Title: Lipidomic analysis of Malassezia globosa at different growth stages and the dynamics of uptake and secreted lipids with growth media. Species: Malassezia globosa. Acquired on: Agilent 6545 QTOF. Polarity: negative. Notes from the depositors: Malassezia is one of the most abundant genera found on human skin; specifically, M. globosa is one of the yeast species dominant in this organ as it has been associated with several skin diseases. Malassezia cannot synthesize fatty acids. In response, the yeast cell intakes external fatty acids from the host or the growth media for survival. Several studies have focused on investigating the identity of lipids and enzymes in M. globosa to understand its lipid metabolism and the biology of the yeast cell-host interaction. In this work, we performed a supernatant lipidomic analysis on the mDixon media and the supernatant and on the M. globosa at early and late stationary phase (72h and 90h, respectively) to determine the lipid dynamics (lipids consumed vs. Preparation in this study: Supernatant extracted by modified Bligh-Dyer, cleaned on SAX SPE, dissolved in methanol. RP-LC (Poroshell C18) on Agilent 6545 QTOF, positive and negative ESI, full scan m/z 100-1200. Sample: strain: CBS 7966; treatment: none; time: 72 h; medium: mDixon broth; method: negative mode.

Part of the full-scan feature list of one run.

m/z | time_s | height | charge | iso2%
262.039 | 465 | 8.6e2 | - | -
112.007 | 465 | 1.1e3 | - | -
156.014 | 465 | 1.1e3 | - | -
689.539 | 466 | 1.5e3 | 1 | -
128.998 | 466 | 1.4e3 | - | -
530.322 | 466 | 9.4e2 | - | -
274.022 | 466 | 8.5e2 | - | -
206.015 | 466 | 8.7e2 | - | -
284.268 | 467 | 9.5e2 | - | -
247.024 | 467 | 1.6e3 | - | -
207.010 | 468 | 9.2e2 | - | -
232.013 | 469 | 1.9e3 | - | -
457.300 | 469 | 1.2e3 | - | -
307.264 | 469 | 1.1e3 | - | -
735.584 | 469 | 8.6e2 | - | -
499.309 | 469 | 8.5e2 | - | -
269.250 | 469 | 9.6e2 | - | -
115.921 | 469 | 1.6e3 | - | -
109.041 | 469 | 1.3e3 | - | -
175.873 | 469 | 8.9e2 | - | -
218.014 | 469 | 8.6e2 | - | -
263.035 | 470 | 9.2e2 | - | -
218.032 | 471 | 1.8e3 | - | -
531.318 | 471 | 1.1e3 | - | -
173.027 | 472 | 8.3e2 | - | -
159.020 | 473 | 8.4e2 | - | -
471.383 | 473 | 8.3e2 | - | -
168.836 | 474 | 1.5e3 | - | -
169.834 | 474 | 8.4e2 | - | -
128.002 | 474 | 8.7e2 | - | -
161.012 | 474 | 8.4e2 | - | -
149.004 | 476 | 1.1e3 | - | -
176.020 | 476 | 1.1e3 | - | -
762.601 | 477 | 1.1e3 | - | -
159.023 | 477 | 8.6e2 | - | -
173.011 | 478 | 1.0e3 | - | -
219.049 | 478 | 8.6e2 | - | -
472.277 | 479 | 9.9e2 | - | -
473.274 | 479 | 9.8e2 | - | -
293.178 | 479 | 1.2e3 | - | -
